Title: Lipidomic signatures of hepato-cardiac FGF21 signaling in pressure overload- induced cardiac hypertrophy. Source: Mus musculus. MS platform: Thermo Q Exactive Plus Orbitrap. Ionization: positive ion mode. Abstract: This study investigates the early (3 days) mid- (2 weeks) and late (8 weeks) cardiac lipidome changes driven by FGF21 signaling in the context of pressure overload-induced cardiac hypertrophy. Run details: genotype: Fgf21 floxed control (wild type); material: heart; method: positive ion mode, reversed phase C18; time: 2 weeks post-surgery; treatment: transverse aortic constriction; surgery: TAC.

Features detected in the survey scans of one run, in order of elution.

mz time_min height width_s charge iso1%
321.1473 0.28 6.9e4 4 - -
195.1227 0.47 1.7e5 21 - -
213.1902 0.52 1.1e6 8 - -
241.2215 0.52 8.9e5 8 - -
238.2122 0.52 2.9e5 2 - -
442.3349 0.53 1.2e6 7 1 13
152.0703 0.53 3.7e5 7 - -
258.1693 0.53 2.6e5 7 - -
388.2529 0.57 1.8e6 6 - -
160.1329 0.57 1.7e6 6 - -
189.1342 0.57 1.5e6 6 - -
432.2793 0.57 1.0e6 6 - -
302.1953 0.57 9.2e5 6 - -
158.1536 0.57 7.2e5 6 - -
184.1692 0.57 7.0e5 8 - -
328.1957 0.57 6.6e5 6 - -
372.2219 0.57 5.9e5 8 - -
151.0962 0.57 5.2e5 7 - -
284.1695 0.57 5.0e5 8 - -
226.1584 0.57 4.9e5 6 - -
260.1850 0.57 4.8e5 7 - -
298.1852 0.57 3.0e5 11 - -
328.2319 0.57 3.0e5 4 - -
284.2059 0.57 2.9e5 11 - -
274.2004 0.57 2.6e5 6 - -
164.1067 0.57 2.3e5 8 - -
342.2113 0.57 1.9e5 4 - -
370.2421 0.57 1.7e5 6 - -
400.2534 0.57 1.0e5 5 - -
330.2267 0.60 7.7e5 8 - -
567.3633 0.60 7.5e5 8 - -
189.1787 0.60 6.7e5 6 - -
288.2161 0.60 6.7e5 6 - -
222.1483 0.60 6.6e5 8 - -
577.3709 0.60 6.6e5 8 - -
180.1379 0.60 4.5e5 8 - -
238.1432 0.60 3.1e5 6 - -
182.1901 0.60 3.0e5 8 - -
344.2422 0.60 2.7e5 11 - -
356.2423 0.60 2.3e5 10 - -
157.1333 0.60 2.2e5 8 - -
180.1016 0.60 2.0e5 8 - -
212.1640 0.60 1.8e5 9 - -
577.8715 0.60 1.8e5 6 - -
302.2318 0.60 1.7e5 11 - -
211.1325 0.60 1.7e5 11 - -
198.1485 0.60 1.4e5 10 - -
165.0909 0.60 1.3e5 22 - -
304.2111 0.60 1.3e5 16 - -
202.1911 0.60 1.2e5 8 - -
342.2267 0.60 1.2e5 11 - -
192.1380 0.60 1.0e5 15 - -
209.1169 0.60 9.9e4 11 - -
236.1639 0.60 9.6e4 12 - -
298.2005 0.63 2.0e6 6 - -
189.0968 0.63 1.8e6 8 - -
152.0358 0.63 1.3e6 10 - -
174.1598 0.63 1.1e6 8 - -
376.2678 0.63 8.3e5 8 - -
188.0765 0.63 8.0e5 8 - -
169.0457 0.63 6.8e5 8 - -
156.1493 0.63 4.9e5 6 - -
540.0285 0.63 4.8e5 8 3 102
358.2579 0.63 4.5e5 10 - -
226.1797 0.63 3.1e5 10 - -
286.2369 0.63 3.0e5 10 - -
405.5235 0.63 1.9e5 8 - -
244.1901 0.63 1.6e5 9 - -
195.1377 0.63 1.4e5 14 - -
372.2737 0.63 1.3e5 15 - -
370.2580 0.63 1.3e5 13 - -
242.9999 0.63 1.3e5 8 - -
167.1066 0.63 1.2e5 24 - -
337.9686 0.63 1.1e5 11 - -
464.6333 0.63 7.6e4 11 - -
228.1955 0.66 1.7e6 8 - -
389.2534 0.66 1.5e6 10 - -
316.2475 0.66 9.5e5 8 - -
717.9579 0.66 5.4e5 6 - -
478.9742 0.66 4.7e5 12 3 80
809.5390 0.66 2.6e5 8 2 99
340.2475 0.66 2.2e5 8 - -
360.2738 0.66 2.1e5 6 - -
405.2728 0.66 2.1e5 8 - -
384.2738 0.66 2.0e5 13 - -
166.1224 0.66 1.3e5 11 - -
362.3045 0.66 9.4e4 12 - -
462.3057 0.66 8.8e4 19 - -
237.1481 0.66 8.1e4 10 - -
342.2633 0.70 6.6e5 8 - -
329.0047 0.70 2.5e5 10 - -
237.1845 0.70 1.0e5 8 - -
342.2996 0.70 8.8e4 17 - -
314.2682 0.70 7.8e4 28 - -
368.2790 0.73 1.5e6 7 - -
414.3209 0.73 1.2e6 7 1 25
702.9531 0.73 5.3e5 6 - -
386.2895 0.73 2.7e5 9 - -
386.2531 0.73 1.5e5 16 - -
424.9559 0.73 1.2e5 9 - -
483.6464 0.77 1.7e6 4 3 88
498.8034 0.77 1.6e6 4 - -
633.3853 0.77 1.4e6 6 2 68
382.2948 0.77 5.0e5 6 - -
209.1534 0.77 3.7e5 6 - -
658.9451 0.77 3.3e5 6 2 88
573.3675 0.77 3.1e5 6 3 82
412.3054 0.77 2.8e5 8 - -
356.2791 0.77 2.1e5 8 - -
634.4215 0.77 2.0e5 6 3 107
270.3150 0.77 2.0e5 8 - -
474.2870 0.77 1.9e5 8 - -
476.3191 0.77 1.7e5 10 - -
859.5475 0.77 1.5e5 6 2 87
269.2106 0.77 8.2e4 30 - -
430.2790 0.77 8.1e4 19 - -
265.1794 0.77 7.4e4 13 - -
344.2791 0.78 1.7e6 6 - -
348.3254 0.78 9.6e5 6 1 25
288.2892 0.78 5.7e5 6 - -
394.2948 0.78 5.0e5 6 - -
388.3053 0.78 4.7e5 8 - -
438.3212 0.78 2.5e5 6 - -
214.2527 0.80 2.9e5 4 - -
456.2871 0.80 1.9e5 4 - -
244.2631 0.80 1.6e5 6 - -
297.2420 0.80 1.5e5 10 - -
681.9478 0.80 1.4e5 4 - -
452.3215 0.83 1.7e6 5 - -
358.2947 0.83 4.7e5 5 - -
454.3887 0.83 3.6e5 8 1 25
400.2690 0.83 2.5e5 5 - -
420.3106 0.83 1.7e5 8 - -
330.2635 0.83 1.6e5 5 - -
372.7715 0.83 1.4e5 6 - -
394.7847 0.83 1.3e5 6 - -
295.2264 0.83 1.2e5 13 - -
416.7979 0.83 1.1e5 6 - -
218.1537 0.84 9.8e5 4 - -
408.3468 0.84 7.4e5 6 - -
202.1224 0.84 6.6e5 4 - -
414.3210 0.84 5.5e5 6 - -
321.2419 0.84 5.4e5 6 - -
422.3624 0.84 4.1e5 8 - -
312.2890 0.84 2.9e5 5 - -
230.2475 0.84 2.4e5 8 - -
563.6986 0.84 2.3e5 7 - -
319.2263 0.84 1.7e5 6 - -
366.2997 0.84 1.4e5 6 - -
272.2579 0.84 1.3e5 10 - -
406.3312 0.84 7.6e4 6 - -
380.3153 0.84 7.3e4 8 - -
221.1170 0.84 7.1e4 9 - -
640.3931 0.87 1.5e6 6 - -
542.3242 0.87 1.4e6 7 - -
578.0390 0.87 1.1e6 7 3 97
163.0752 0.87 6.6e5 8 - -
866.5551 0.87 6.5e5 7 2 98
388.2114 0.87 5.3e5 7 - -
433.7809 0.87 3.3e5 7 - -
434.0317 0.87 3.3e5 6 - -
343.1534 0.87 1.9e5 7 - -
402.2270 0.87 1.9e5 7 - -
748.5413 0.87 1.5e5 10 - -
277.1794 0.87 1.3e5 5 - -
256.2631 0.87 1.0e5 9 - -
518.3238 0.91 1.2e6 7 1 28
436.3052 0.91 4.2e5 7 1 24
574.3711 0.91 3.2e5 8 - -
660.4887 0.91 1.9e5 9 - -
704.5151 0.91 1.4e5 7 - -
327.2526 0.91 1.2e5 12 - -
356.3626 0.91 7.1e4 9 - -
374.3407 0.94 1.3e6 5 1 28
486.3546 0.94 1.0e6 5 - -
500.3702 0.94 5.6e5 5 - -
572.4357 0.94 2.9e5 9 - -
280.2628 0.94 2.7e5 11 - -
390.3205 0.94 2.2e5 15 1 30
616.4627 0.94 2.2e5 11 - -
296.2577 0.94 1.6e5 9 - -
269.2469 0.94 1.6e5 9 - -
384.3100 0.94 1.6e5 15 - -
406.2791 0.94 1.5e5 9 - -
456.3940 0.94 1.1e5 7 - -
404.3362 0.94 1.0e5 15 - -
318.3149 0.94 9.4e4 21 - -
279.1584 0.95 1.8e6 7 1 18
399.2498 0.95 1.4e6 5 1 24
468.3077 0.95 1.3e6 7 - -
510.2822 0.95 1.1e6 7 1 27
205.0855 0.95 5.5e5 5 - -
300.3254 0.95 4.7e5 5 - -
590.3209 0.95 3.9e5 7 - -
528.4097 0.95 3.7e5 7 - -
298.2733 0.95 3.4e5 7 - -
484.3836 0.95 3.3e5 9 - -
376.3564 0.95 3.1e5 11 - -
195.1223 0.95 1.9e5 7 - -
432.3938 0.95 9.1e4 11 - -
420.2949 0.95 8.3e4 23 - -
418.3517 0.99 1.6e6 7 1 22
472.3412 0.99 1.4e6 7 - -
425.7737 0.99 1.2e6 6 - -
355.2832 0.99 1.2e6 7 1 23
395.2759 0.99 6.0e5 11 - -
432.3673 0.99 5.5e5 11 1 26
314.3045 0.99 5.4e5 6 - -
440.3572 0.99 5.4e5 7 - -
396.3312 0.99 4.0e5 9 - -
417.3315 0.99 3.8e5 8 - -
444.3310 0.99 3.5e5 6 - -
373.2938 0.99 3.4e5 11 - -
357.2988 0.99 2.2e5 7 - -
474.4145 0.99 2.0e5 6 - -
200.2004 0.99 1.8e5 7 - -
630.4776 0.99 1.7e5 7 - -
408.3940 0.99 1.3e5 11 - -
446.3830 0.99 9.7e4 13 - -
346.3461 0.99 7.7e4 15 - -
570.3545 1.02 1.6e6 9 1 32
502.2921 1.02 1.5e6 6 1 23
722.5040 1.02 1.1e6 6 - -
184.0730 1.02 4.5e5 8 - -
566.3208 1.02 4.2e5 8 - -
352.3046 1.02 2.9e5 8 - -
184.0708 1.02 2.9e5 8 - -
242.2835 1.02 2.8e5 8 - -
542.4257 1.02 2.1e5 7 - -
420.3100 1.02 2.1e5 7 - -
380.3359 1.02 1.7e5 9 - -
482.4197 1.02 1.1e5 11 - -
228.2681 1.02 8.8e4 11 - -
678.4775 1.06 1.6e6 7 - -
578.3915 1.06 6.7e5 7 - -
781.9810 1.06 6.2e5 5 2 74
558.2945 1.06 6.0e5 7 1 24
588.3136 1.06 5.5e5 9 1 40
604.2911 1.06 2.1e5 9 - -
454.3728 1.06 2.0e5 5 - -
291.2522 1.06 1.8e5 7 - -
339.2881 1.06 1.8e5 9 - -
308.2785 1.06 1.4e5 9 - -
336.3095 1.06 1.3e5 10 - -
502.3288 1.06 9.1e4 7 - -
386.3255 1.08 7.3e5 10 1 24
340.3198 1.08 6.7e5 4 - -
672.4311 1.08 3.4e5 7 3 121
474.3568 1.08 3.0e5 4 - -
504.5753 1.08 2.2e5 7 2 45
504.8260 1.08 1.8e5 8 - -
610.2958 1.08 1.3e5 7 - -
1008.1433 1.08 1.2e5 8 2 144
460.3988 1.08 9.4e4 11 - -
780.5094 1.10 4.3e5 4 - -
303.2310 1.10 3.3e5 6 - -
512.4158 1.10 2.2e5 7 - -
390.3357 1.10 2.1e5 4 - -
258.2785 1.10 2.1e5 7 - -
574.4302 1.10 1.7e5 4 - -
343.3309 1.10 1.5e5 12 - -
384.3462 1.10 1.4e5 11 - -
284.2941 1.10 9.1e4 7 - -
240.1803 1.10 7.9e4 133 - -
287.2361 1.10 7.5e4 7 - -
562.3490 1.10 6.9e4 5 - -
736.4837 1.13 8.0e5 5 1 35
530.4042 1.13 5.8e5 5 - -
468.3887 1.13 4.3e5 7 - -
468.3681 1.13 1.7e5 7 - -
318.2996 1.13 1.6e5 5 - -
167.0128 1.13 1.3e5 108 - -
328.3206 1.13 1.3e5 5 - -
737.5667 1.13 9.8e4 7 - -
430.3515 1.13 7.3e4 18 - -
692.4577 1.16 1.3e6 7 1 36
486.3789 1.16 9.5e5 7 - -
508.3391 1.16 6.0e5 7 1 31
305.2468 1.16 4.7e5 7 1 21
326.3776 1.16 4.5e5 5 - -
531.3207 1.16 3.0e5 11 - -
500.3932 1.16 2.8e5 5 - -
392.3517 1.16 2.8e5 7 - -
528.4253 1.16 2.4e5 5 - -
618.4209 1.16 2.2e5 7 - -
195.1224 1.16 1.8e5 11 - -
350.3047 1.16 1.5e5 9 - -
676.4625 1.16 1.0e5 5 - -
472.3625 1.16 8.1e4 15 - -
186.0437 1.16 7.0e4 122 - -
648.4315 1.17 1.8e6 5 1 34
414.3208 1.17 1.5e6 7 - -
282.2786 1.17 1.5e6 5 - -
450.3572 1.17 8.4e5 7 1 26
412.3415 1.17 4.0e5 11 1 27
574.3944 1.17 3.9e5 5 - -
397.2942 1.17 2.8e5 7 - -
384.3940 1.17 2.4e5 22 1 23
484.3989 1.17 2.4e5 5 - -
456.3679 1.17 2.2e5 5 - -
428.3361 1.17 9.6e4 38 - -
470.3838 1.17 8.8e4 5 - -
484.3788 1.21 2.0e6 7 - -
567.3635 1.21 9.4e5 6 2 60
530.3677 1.21 5.0e5 6 - -
375.3209 1.21 2.7e5 6 - -
466.2837 1.21 2.1e5 4 - -
632.4357 1.21 1.3e5 6 - -
370.2944 1.22 1.4e6 5 - -
486.3433 1.22 2.8e5 7 - -
572.3702 1.22 2.5e5 7 - -
560.4153 1.22 1.7e5 7 - -
644.4937 1.22 1.6e5 5 - -
227.1273 1.22 1.2e5 10 - -
560.3781 1.25 1.9e6 7 1 28
586.4087 1.25 1.4e6 6 - -
572.3930 1.25 1.1e6 6 - -
184.0729 1.25 9.9e5 7 - -
580.3595 1.25 6.8e5 8 1 27
284.3303 1.25 3.6e5 7 - -
184.0708 1.25 2.7e5 10 - -
600.4661 1.25 1.9e5 8 - -
516.3883 1.25 1.4e5 11 - -
478.3179 1.25 1.4e5 10 - -
746.5613 1.25 1.1e5 7 - -
354.3357 1.25 8.6e4 11 - -
267.1587 1.25 7.0e4 37 - -
544.3615 1.29 1.9e6 6 1 33
554.3914 1.29 1.7e6 8 - -
516.3518 1.29 1.7e6 8 - -
302.3044 1.29 1.2e6 6 1 18
534.2937 1.29 1.1e6 8 1 23
478.3282 1.29 6.7e5 8 - -
543.3419 1.29 5.6e5 8 - -
564.3131 1.29 5.2e5 8 1 30
580.2907 1.29 4.2e5 8 - -
558.3774 1.29 3.9e5 6 - -
529.3256 1.29 3.5e5 8 - -
599.2608 1.29 3.0e5 8 - -
442.3152 1.29 2.3e5 8 - -
516.3317 1.29 2.3e5 8 - -
594.3757 1.29 2.1e5 8 - -
556.4416 1.29 2.0e5 8 - -
702.5342 1.29 1.5e5 8 - -
598.2644 1.29 1.2e5 10 - -
586.2959 1.29 1.1e5 9 - -
586.3081 1.29 9.6e4 11 - -
663.4517 1.29 7.7e4 20 - -
171.1011 1.29 7.6e4 11 - -
170.0963 1.29 7.3e4 149 - -
402.3567 1.32 5.4e5 6 - -
652.4175 1.32 4.2e5 6 - -
580.4076 1.32 3.8e5 8 - -
616.0489 1.32 3.0e5 4 - -
195.1226 1.32 1.9e5 32 - -
658.5093 1.32 1.7e5 8 - -
923.5701 1.32 1.6e5 6 - -
444.3675 1.34 7.4e5 7 1 27
472.3262 1.34 5.4e5 7 1 26
560.3101 1.34 2.7e5 10 - -
468.3885 1.34 2.5e5 9 - -
614.4828 1.34 2.5e5 7 - -
575.6199 1.34 2.0e5 7 - -
500.3566 1.34 2.0e5 4 - -
476.2741 1.34 1.7e5 3 - -
372.3464 1.34 1.3e5 11 - -
606.3067 1.34 1.3e5 11 - -
590.3292 1.34 1.2e5 11 - -
575.3697 1.34 1.1e5 8 2 93
542.4035 1.34 1.0e5 4 - -
766.8237 1.34 9.9e4 4 3 158
570.4569 1.36 2.9e5 7 1 33
446.3832 1.36 1.0e5 4 - -
618.4205 1.36 7.8e4 6 - -
540.3653 1.38 1.2e6 5 1 27
608.3918 1.38 7.8e5 6 1 30
273.2280 1.38 2.6e5 63 - -
336.3252 1.38 2.6e5 5 - -
270.3149 1.38 2.4e5 6 - -
399.3941 1.38 1.3e5 5 - -
646.4072 1.38 1.2e5 7 - -
480.3081 1.40 1.6e6 5 1 24
526.4306 1.40 2.6e5 9 1 31
439.4250 1.40 2.4e5 7 1 25
470.3836 1.40 1.3e5 6 - -
428.2998 1.40 1.0e5 8 - -
548.3704 1.42 9.6e5 11 - -
564.3657 1.42 8.3e5 5 1 33
324.2891 1.42 5.8e5 5 - -
352.3205 1.42 4.5e5 6 1 22
410.3735 1.42 1.2e5 5 - -
397.3781 1.42 1.1e5 5 - -
453.4407 1.42 9.6e4 5 - -
696.3784 1.44 1.8e6 4 1 37
452.3729 1.44 1.3e6 6 1 30
480.3443 1.44 9.4e5 6 1 25
681.3426 1.44 5.4e5 4 - -
695.3580 1.44 4.7e5 5 - -
710.3940 1.44 3.8e5 5 - -
752.4045 1.44 1.7e5 4 - -
